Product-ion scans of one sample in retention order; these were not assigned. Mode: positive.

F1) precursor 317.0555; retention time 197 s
idx,Ion m/z,abundance
1,81.037,103
2,87.015,74
3,131.061,109
4,145.080,118
5,152.996,234
6,167.051,124
7,169.084,75
8,173.077,76
9,213.113,97
10,228.026,80
11,229.035,99
12,246.039,125
13,257.030,102
14,274.030,136
15,285.026,178
16,302.030,525
17,303.034,113
18,317.054,1000

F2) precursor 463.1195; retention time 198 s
idx,Ion m/z,abundance
1,84.998,48
2,105.042,29
3,107.058,38
4,119.059,33
5,133.077,28
6,135.058,30
7,145.077,30
8,149.072,37
9,173.112,30
10,177.070,35
11,187.091,39
12,301.059,42
13,302.031,108
14,317.055,1000
15,318.059,207
16,319.063,27
17,461.208,48
18,461.247,39

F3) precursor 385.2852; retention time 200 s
idx,Ion m/z,abundance
1,107.058,128
2,121.075,180
3,123.055,98
4,131.061,93
5,133.075,111
6,135.093,94
7,137.072,109
8,143.063,134
9,145.080,103
10,147.095,123
11,149.109,145
12,151.052,135
13,163.055,93
14,167.086,125
15,185.074,92
16,383.195,180
17,383.270,951
18,385.285,1000

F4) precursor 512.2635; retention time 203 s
idx,Ion m/z,abundance
1,109.038,200
2,125.996,281
3,145.080,200
4,171.096,220
5,269.140,222
6,305.215,327
7,323.225,396
8,335.097,229
9,339.225,202
10,341.236,234
11,351.223,1000
12,352.228,232
13,367.221,264
14,369.236,573
15,387.249,372
16,509.270,380
17,510.267,279
18,512.270,332

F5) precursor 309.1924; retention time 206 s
idx,Ion m/z,abundance
1,81.039,56
2,109.075,65
3,119.061,70
4,121.040,77
5,121.075,103
6,131.061,71
7,133.076,60
8,135.054,59
9,135.094,58
10,143.063,59
11,149.035,54
12,149.073,53
13,159.094,79
14,182.062,79
15,201.107,51
16,293.156,89
17,307.142,101
18,309.193,1000

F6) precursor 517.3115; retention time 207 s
idx,Ion m/z,abundance
1,125.997,210
2,145.079,175
3,159.094,161
4,171.096,158
5,173.112,186
6,175.092,163
7,185.114,207
8,208.047,262
9,211.130,288
10,253.144,228
11,335.228,1000
12,336.231,538
13,353.240,276
14,460.244,189
15,496.267,145
16,499.303,149
17,515.306,274
18,517.311,317

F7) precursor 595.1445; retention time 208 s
idx,Ion m/z,abundance
1,91.024,17
2,109.001,10
3,119.023,50
4,147.021,1000
5,148.025,119
6,165.033,34
7,184.054,11
8,287.043,322
9,288.047,51
10,291.074,65
11,292.078,14
12,309.088,15
13,570.240,13
14,593.321,12

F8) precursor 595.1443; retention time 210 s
idx,Ion m/z,abundance
1,91.025,14
2,109.001,11
3,119.023,60
4,127.013,11
5,147.021,1000
6,148.025,109
7,165.033,24
8,287.043,439
9,288.047,70
10,291.075,44
11,292.077,10
12,309.088,10
13,557.305,16
14,593.325,16

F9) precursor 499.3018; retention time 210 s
idx,Ion m/z,abundance
1,105.042,396
2,107.057,439
3,121.075,748
4,133.076,783
5,145.078,507
6,147.093,620
7,159.095,1000
8,171.096,590
9,173.113,758
10,185.114,515
11,187.093,507
12,187.129,585
13,197.114,496
14,201.146,563
15,217.106,461
16,233.104,509
17,279.111,549
18,499.298,628

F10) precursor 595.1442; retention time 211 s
idx,Ion m/z,abundance
1,91.024,16
2,119.023,81
3,127.015,13
4,147.021,1000
5,148.024,118
6,165.033,16
7,184.053,11
8,287.043,730
9,288.047,110
10,289.047,15
11,291.077,35
12,557.313,12
13,592.315,12
14,593.285,19
15,593.326,26

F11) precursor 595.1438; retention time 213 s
idx,Ion m/z,abundance
1,91.023,22
2,119.023,51
3,127.014,40
4,147.021,1000
5,148.023,104
6,151.090,17
7,161.077,16
8,184.052,26
9,249.097,17
10,287.042,443
11,288.046,62
12,291.071,30
13,309.087,28
14,309.192,16
15,405.087,17
16,557.307,22
17,592.310,28
18,593.326,81

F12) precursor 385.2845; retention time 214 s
idx,Ion m/z,abundance
1,93.039,43
2,107.057,62
3,133.077,47
4,147.057,43
5,151.052,55
6,155.061,47
7,161.075,51
8,163.092,49
9,167.085,69
10,173.113,46
11,174.080,64
12,199.128,56
13,203.088,54
14,211.130,57
15,273.169,51
16,284.165,45
17,383.270,389
18,385.284,1000

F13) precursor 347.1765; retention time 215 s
idx,Ion m/z,abundance
1,145.043,61
2,145.078,113
3,159.058,301
4,161.038,286
5,169.082,94
6,171.061,85
7,173.077,75
8,185.077,112
9,187.092,106
10,188.064,56
11,201.073,1000
12,202.076,105
13,213.074,193
14,219.085,108
15,227.090,349
16,265.145,87
17,283.157,92
18,329.165,219

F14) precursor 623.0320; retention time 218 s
idx,Ion m/z,abundance
1,147.021,46
2,289.932,46
3,331.944,93
4,351.952,69
5,373.955,38
6,393.964,187
7,395.961,39
8,413.972,98
9,415.968,106
10,455.983,154
11,457.977,48
12,475.990,178
13,477.985,329
14,540.005,792
15,541.008,92
16,558.016,280
17,623.032,1000

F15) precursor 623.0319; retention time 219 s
idx,Ion m/z,abundance
1,125.966,43
2,147.021,49
3,269.925,51
4,289.931,67
5,290.916,43
6,331.944,123
7,351.952,82
8,393.963,202
9,413.971,136
10,415.968,127
11,455.985,172
12,457.979,54
13,475.990,182
14,477.986,363
15,540.004,926
16,541.009,98
17,558.015,328
18,623.032,1000

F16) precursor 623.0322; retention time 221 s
idx,Ion m/z,abundance
1,269.924,43
2,287.935,40
3,289.932,60
4,331.945,106
5,351.951,90
6,353.947,39
7,393.964,203
8,413.971,142
9,415.967,112
10,455.984,182
11,457.979,49
12,475.989,206
13,477.986,344
14,540.004,891
15,541.008,93
16,558.016,301
17,623.032,1000

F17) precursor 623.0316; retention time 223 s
idx,Ion m/z,abundance
1,269.925,40
2,289.931,72
3,291.926,39
4,331.944,90
5,333.940,38
6,349.956,39
7,351.949,81
8,393.964,228
9,413.970,105
10,415.967,121
11,455.982,166
12,457.980,67
13,475.990,196
14,477.986,368
15,540.005,885
16,541.006,92
17,558.015,284
18,623.032,1000

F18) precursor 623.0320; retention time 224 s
idx,Ion m/z,abundance
1,289.932,63
2,331.944,111
3,333.940,44
4,351.953,76
5,353.948,42
6,373.958,52
7,393.964,202
8,395.960,44
9,413.971,135
10,415.968,122
11,455.984,165
12,457.981,52
13,475.991,202
14,477.986,348
15,540.005,860
16,541.005,91
17,558.016,319
18,623.032,1000

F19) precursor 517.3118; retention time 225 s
idx,Ion m/z,abundance
1,119.059,267
2,121.076,321
3,145.077,297
4,159.095,310
5,161.075,293
6,173.112,450
7,175.128,288
8,185.111,322
9,187.128,285
10,191.123,292
11,203.124,274
12,219.121,279
13,437.299,325
14,453.293,323
15,465.295,325
16,483.306,485
17,515.301,901
18,517.311,1000

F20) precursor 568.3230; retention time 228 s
idx,Ion m/z,abundance
1,86.066,32
2,104.079,209
3,121.077,33
4,124.974,41
5,159.095,29
6,184.054,1000
7,185.056,66
8,312.112,36
9,421.214,33
10,422.228,47
11,424.203,108
12,425.209,35
13,516.307,39
14,525.310,52
15,527.293,40
16,565.302,61
17,566.329,34
18,568.323,61

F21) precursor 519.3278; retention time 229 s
idx,Ion m/z,abundance
1,119.059,516
2,121.076,374
3,133.077,449
4,145.079,422
5,159.095,458
6,161.073,366
7,161.111,397
8,171.096,396
9,173.113,489
10,187.129,540
11,189.109,381
12,203.125,435
13,437.301,390
14,455.310,425
15,473.324,853
16,499.301,400
17,517.312,786
18,519.327,1000

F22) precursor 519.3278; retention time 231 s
idx,Ion m/z,abundance
1,119.059,274
2,133.077,199
3,145.078,189
4,159.096,258
5,161.076,232
6,161.112,200
7,173.113,293
8,185.114,215
9,187.129,297
10,203.124,230
11,205.140,275
12,465.299,202
13,483.307,242
14,499.299,190
15,501.316,234
16,517.280,316
17,517.316,369
18,519.327,1000

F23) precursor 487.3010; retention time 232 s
idx,Ion m/z,abundance
1,107.058,615
2,119.060,636
3,121.076,859
4,131.061,511
5,133.076,632
6,135.093,651
7,145.078,732
8,147.095,651
9,159.095,728
10,161.111,797
11,173.112,890
12,175.128,715
13,183.098,503
14,185.113,500
15,187.128,928
16,199.130,570
17,469.291,1000
18,485.284,964

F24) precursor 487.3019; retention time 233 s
idx,Ion m/z,abundance
1,107.057,558
2,109.073,565
3,119.059,619
4,121.075,728
5,133.076,710
6,135.092,627
7,145.077,678
8,147.095,668
9,159.095,590
10,161.110,812
11,171.097,768
12,173.112,928
13,175.128,806
14,185.112,562
15,187.129,816
16,469.288,532
17,485.289,679
18,485.322,1000

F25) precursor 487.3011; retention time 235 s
idx,Ion m/z,abundance
1,107.058,595
2,119.059,516
3,121.075,600
4,133.076,559
5,135.093,562
6,145.077,794
7,147.094,600
8,159.095,640
9,161.111,558
10,171.096,481
11,173.112,872
12,175.128,656
13,185.115,579
14,187.129,1000
15,189.144,559
16,467.308,675
17,485.285,599
18,485.325,705

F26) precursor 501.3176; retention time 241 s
idx,Ion m/z,abundance
1,119.059,123
2,145.077,129
3,147.095,132
4,159.095,148
5,161.112,142
6,171.097,122
7,173.112,171
8,175.128,141
9,187.130,208
10,189.146,128
11,205.140,126
12,455.309,159
13,457.326,163
14,467.313,165
15,483.306,173
16,485.325,125
17,499.304,252
18,501.318,1000

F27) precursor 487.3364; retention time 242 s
idx,Ion m/z,abundance
1,119.060,139
2,121.075,162
3,133.076,176
4,135.092,180
5,145.077,213
6,147.094,204
7,159.095,237
8,161.111,176
9,173.112,235
10,175.129,304
11,187.129,259
12,189.145,266
13,201.146,164
14,203.126,159
15,215.125,145
16,485.289,147
17,485.321,160
18,487.340,1000

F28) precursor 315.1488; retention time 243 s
idx,Ion m/z,abundance
1,131.061,29
2,145.041,35
3,157.043,79
4,159.058,46
5,171.059,89
6,173.040,39
7,187.056,1000
8,188.061,121
9,197.078,23
10,197.113,27
11,199.058,157
12,201.074,24
13,209.114,34
14,213.074,270
15,214.077,26
16,227.126,56
17,269.140,39
18,315.151,41

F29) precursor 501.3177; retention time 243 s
idx,Ion m/z,abundance
1,119.059,281
2,133.078,320
3,145.077,327
4,147.094,289
5,159.095,426
6,173.112,448
7,175.128,467
8,185.115,278
9,187.129,472
10,203.126,362
11,437.300,296
12,455.312,346
13,457.326,345
14,467.313,268
15,483.305,492
16,485.322,297
17,499.300,554
18,501.316,1000

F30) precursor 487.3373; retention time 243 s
idx,Ion m/z,abundance
1,107.058,177
2,119.059,209
3,121.075,201
4,133.077,236
5,145.078,258
6,147.093,167
7,159.095,257
8,161.111,180
9,173.112,240
10,175.129,255
11,177.144,182
12,185.115,179
13,187.130,400
14,189.144,329
15,201.146,230
16,205.141,380
17,233.139,167
18,487.337,1000

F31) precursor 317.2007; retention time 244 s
idx,Ion m/z,abundance
1,107.059,67
2,145.041,69
3,149.074,161
4,157.043,131
5,159.095,60
6,171.060,113
7,171.096,60
8,187.056,1000
9,188.059,143
10,197.114,81
11,199.057,196
12,211.131,97
13,213.074,315
14,253.181,125
15,271.192,130
16,299.189,72
17,315.148,67
18,317.201,214

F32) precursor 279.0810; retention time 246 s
idx,Ion m/z,abundance
1,79.023,11
2,93.042,12
3,129.045,16
4,140.987,11
5,154.055,20
6,171.015,24
7,173.031,134
8,183.015,17
9,201.029,1000
10,202.032,129
11,203.036,19
12,219.041,621
13,220.044,60
14,221.047,15
15,279.082,792

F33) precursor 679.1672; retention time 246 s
idx,Ion m/z,abundance
1,91.023,13
2,119.023,65
3,131.062,10
4,147.021,1000
5,148.025,101
6,184.056,17
7,287.043,251
8,288.046,51
9,677.400,12

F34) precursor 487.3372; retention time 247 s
idx,Ion m/z,abundance
1,95.056,384
2,107.058,552
3,109.074,417
4,119.060,591
5,121.075,435
6,133.077,588
7,135.093,399
8,145.077,545
9,147.094,568
10,159.096,537
11,161.111,484
12,173.112,686
13,175.128,533
14,177.070,469
15,187.128,530
16,189.144,562
17,201.146,442
18,487.338,1000

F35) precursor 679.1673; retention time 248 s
idx,Ion m/z,abundance
1,91.024,14
2,109.001,17
3,119.022,39
4,147.021,1000
5,148.024,100
6,184.054,20
7,185.114,16
8,235.082,15
9,287.042,250
10,288.045,54
11,315.147,16
12,331.178,13
13,351.195,13
14,397.181,13
15,403.198,14
16,676.388,14
17,677.330,21
18,677.384,41

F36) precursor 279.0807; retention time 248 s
idx,Ion m/z,abundance
1,81.038,14
2,95.058,20
3,105.008,10
4,107.057,12
5,122.975,16
6,129.044,16
7,131.062,13
8,145.080,14
9,154.058,13
10,171.016,17
11,173.032,125
12,174.035,26
13,183.015,37
14,201.029,1000
15,202.032,99
16,219.041,661
17,220.046,73
18,279.080,719

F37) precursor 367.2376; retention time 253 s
idx,Ion m/z,abundance
1,93.041,73
2,95.055,86
3,107.057,77
4,119.058,130
5,121.077,64
6,123.057,52
7,125.071,58
8,133.076,103
9,145.077,60
10,149.074,86
11,149.109,68
12,159.093,131
13,173.114,113
14,207.083,76
15,215.120,63
16,257.172,59
17,365.185,115
18,367.236,1000

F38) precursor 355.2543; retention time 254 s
idx,Ion m/z,abundance
1,105.042,177
2,119.060,206
3,133.077,219
4,145.078,203
5,147.094,219
6,149.109,189
7,159.095,334
8,161.112,323
9,173.111,194
10,175.092,346
11,175.128,150
12,192.993,211
13,201.146,229
14,283.043,155
15,319.239,144
16,337.242,567
17,353.183,186
18,355.253,1000

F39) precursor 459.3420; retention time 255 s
idx,Ion m/z,abundance
1,95.056,266
2,107.058,282
3,109.074,451
4,121.077,256
5,123.091,254
6,133.077,392
7,135.092,300
8,137.108,386
9,145.078,248
10,147.094,347
11,157.078,284
12,159.096,353
13,161.110,398
14,173.077,264
15,173.112,337
16,285.172,332
17,397.303,239
18,459.342,1000

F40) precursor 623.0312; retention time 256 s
idx,Ion m/z,abundance
1,289.932,57
2,329.949,42
3,331.944,88
4,333.941,37
5,351.951,75
6,353.946,40
7,393.964,192
8,413.970,99
9,415.966,120
10,455.983,171
11,457.978,46
12,475.989,178
13,477.986,298
14,478.985,52
15,540.004,867
16,541.006,103
17,558.015,305
18,623.031,1000

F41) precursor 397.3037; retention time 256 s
idx,Ion m/z,abundance
1,95.057,409
2,109.074,431
3,119.059,435
4,133.077,1000
5,145.077,429
6,147.093,425
7,159.096,350
8,161.075,471
9,161.111,452
10,173.075,853
11,175.090,543
12,184.053,315
13,191.089,762
14,203.162,662
15,245.211,366
16,285.172,692
17,287.187,480
18,397.303,503

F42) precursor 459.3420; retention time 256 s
idx,Ion m/z,abundance
1,95.055,469
2,107.057,344
3,109.073,454
4,121.076,410
5,133.077,441
6,135.093,411
7,137.109,349
8,145.078,463
9,147.094,368
10,157.079,396
11,161.074,468
12,173.111,341
13,175.091,452
14,175.128,380
15,191.087,352
16,285.172,466
17,457.325,403
18,459.342,1000

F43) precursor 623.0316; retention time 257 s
idx,Ion m/z,abundance
1,269.924,42
2,289.932,70
3,331.944,86
4,351.952,74
5,393.965,204
6,395.963,40
7,413.972,123
8,415.967,137
9,455.983,205
10,457.981,61
11,475.990,190
12,477.986,347
13,540.005,1000
14,541.004,91
15,558.016,290
16,623.032,970

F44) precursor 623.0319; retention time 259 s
idx,Ion m/z,abundance
1,269.923,46
2,289.931,53
3,331.945,111
4,351.952,78
5,353.947,38
6,373.957,41
7,393.963,159
8,413.971,124
9,415.968,136
10,455.984,170
11,457.977,57
12,475.990,191
13,477.986,347
14,540.004,880
15,541.006,99
16,558.015,291
17,623.032,1000

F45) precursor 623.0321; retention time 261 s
idx,Ion m/z,abundance
1,289.931,52
2,290.915,44
3,291.928,39
4,331.944,111
5,351.951,75
6,353.948,39
7,393.963,200
8,413.971,125
9,415.966,124
10,455.984,153
11,457.979,45
12,475.989,148
13,477.985,346
14,540.005,857
15,541.006,85
16,558.016,282
17,623.032,1000

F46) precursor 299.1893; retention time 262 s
idx,Ion m/z,abundance
1,105.042,34
2,119.059,48
3,130.053,38
4,131.061,135
5,145.078,1000
6,146.081,97
7,147.094,53
8,157.079,41
9,159.095,32
10,169.080,81
11,171.096,43
12,183.097,34
13,195.098,35
14,197.114,91
15,198.118,29
16,253.182,30
17,284.165,69
18,299.189,312

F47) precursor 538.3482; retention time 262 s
idx,Ion m/z,abundance
1,86.066,40
2,104.079,169
3,105.083,19
4,124.975,39
5,184.054,1000
6,185.058,62
7,258.097,16
8,337.266,18
9,502.323,25
10,520.337,181
11,521.340,49
12,522.338,11
13,535.324,12
14,536.335,19
15,538.345,14

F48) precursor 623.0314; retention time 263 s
idx,Ion m/z,abundance
1,289.932,49
2,290.915,37
3,331.945,101
4,351.951,61
5,353.947,41
6,393.963,180
7,413.970,105
8,415.969,113
9,455.983,130
10,457.980,43
11,475.989,155
12,477.985,340
13,478.983,37
14,540.004,862
15,541.009,82
16,558.016,268
17,623.032,1000

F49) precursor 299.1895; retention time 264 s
idx,Ion m/z,abundance
1,119.059,65
2,121.077,39
3,131.061,135
4,143.063,36
5,145.078,1000
6,146.082,111
7,147.094,54
8,157.080,42
9,169.080,79
10,171.097,44
11,183.098,40
12,185.113,38
13,195.099,35
14,197.114,92
15,211.130,34
16,253.180,40
17,284.165,68
18,299.189,330

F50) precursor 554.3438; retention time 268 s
idx,Ion m/z,abundance
1,86.066,31
2,104.079,165
3,124.975,37
4,184.054,1000
5,185.057,49
6,222.072,24
7,256.080,44
8,258.097,18
9,299.101,20
10,312.110,45
11,406.191,34
12,424.204,193
13,425.206,39
14,499.242,20
15,511.337,87
16,520.338,67
17,536.330,27
18,554.345,55

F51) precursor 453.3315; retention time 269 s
idx,Ion m/z,abundance
1,95.056,536
2,105.042,384
3,107.058,397
4,119.059,568
5,121.074,423
6,133.077,644
7,135.093,409
8,145.078,635
9,147.021,1000
10,147.093,382
11,159.096,379
12,161.111,381
13,173.112,428
14,187.129,490
15,189.145,490
16,201.146,523
17,361.016,440
18,379.025,615

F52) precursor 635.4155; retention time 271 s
idx,Ion m/z,abundance
1,135.093,205
2,175.128,172
3,177.143,363
4,189.145,394
5,201.147,345
6,203.162,632
7,205.141,419
8,215.162,183
9,221.175,179
10,247.154,249
11,261.172,426
12,391.327,157
13,409.342,420
14,437.336,650
15,438.341,239
16,469.326,260
17,470.332,1000
18,471.333,210

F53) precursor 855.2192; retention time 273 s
idx,Ion m/z,abundance
1,119.023,45
2,147.021,1000
3,148.025,108
4,184.054,52
5,317.056,36
6,335.214,35
7,349.190,27
8,357.198,15
9,365.222,47
10,365.259,17
11,366.226,20
12,437.189,552
13,438.191,254
14,439.195,36
15,513.315,14
16,517.348,15
17,527.292,15
18,853.469,22

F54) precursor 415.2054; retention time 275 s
idx,Ion m/z,abundance
1,91.024,49
2,105.042,12
3,107.058,107
4,109.073,11
5,117.044,17
6,119.059,1000
7,120.063,109
8,121.074,11
9,129.030,15
10,133.040,32
11,135.057,149
12,136.059,10
13,145.077,11
14,147.093,12
15,149.106,10
16,159.098,13
17,183.096,10
18,184.055,33

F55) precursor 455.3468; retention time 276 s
idx,Ion m/z,abundance
1,107.058,344
2,109.074,365
3,119.059,663
4,121.075,509
5,133.077,604
6,135.092,518
7,145.078,444
8,147.093,455
9,159.095,478
10,161.111,378
11,163.127,334
12,175.129,477
13,187.129,363
14,189.145,908
15,191.161,947
16,201.145,1000
17,203.163,499
18,205.142,339

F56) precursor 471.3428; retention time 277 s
idx,Ion m/z,abundance
1,119.060,433
2,121.075,379
3,133.077,431
4,135.092,362
5,145.078,353
6,147.094,353
7,159.096,439
8,161.112,347
9,173.112,334
10,175.128,542
11,187.129,766
12,189.145,545
13,201.146,1000
14,203.162,306
15,215.162,334
16,219.158,404
17,247.154,300
18,435.319,403

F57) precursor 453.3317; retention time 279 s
idx,Ion m/z,abundance
1,95.057,326
2,107.056,328
3,119.059,703
4,121.075,411
5,133.076,465
6,135.093,464
7,145.077,660
8,147.093,399
9,159.095,702
10,161.110,509
11,163.128,318
12,173.111,345
13,175.128,395
14,187.131,634
15,189.145,764
16,191.161,471
17,201.145,1000
18,219.160,344

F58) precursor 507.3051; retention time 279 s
idx,Ion m/z,abundance
1,109.072,12
2,119.061,22
3,123.090,12
4,135.095,13
5,149.110,13
6,161.111,12
7,185.115,17
8,187.129,15
9,189.145,14
10,193.143,13
11,197.112,12
12,199.132,14
13,203.088,13
14,205.141,18
15,493.319,13
16,505.275,26
17,505.311,21
18,507.306,1000

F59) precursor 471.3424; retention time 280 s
idx,Ion m/z,abundance
1,109.074,365
2,119.060,398
3,133.077,471
4,135.093,270
5,145.078,407
6,147.094,352
7,149.110,257
8,159.095,441
9,161.111,268
10,163.127,253
11,173.112,240
12,175.129,527
13,187.128,619
14,189.145,527
15,201.146,1000
16,215.162,251
17,219.158,294
18,435.321,308

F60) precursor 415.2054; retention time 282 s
idx,Ion m/z,abundance
1,69.000,22
2,91.025,70
3,103.028,21
4,104.033,18
5,107.058,88
6,108.061,21
7,117.042,24
8,119.059,1000
9,120.063,121
10,121.076,26
11,133.041,81
12,135.056,185
13,135.093,16
14,136.060,30
15,147.095,21
16,159.096,19
17,161.075,16
18,184.053,36

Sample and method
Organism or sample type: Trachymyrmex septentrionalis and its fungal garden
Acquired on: impact HD
Extract: dichloromethane:methanol 2:1
Latitude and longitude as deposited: 39.92 N, 74.52 W
Material: fungus garden
Project: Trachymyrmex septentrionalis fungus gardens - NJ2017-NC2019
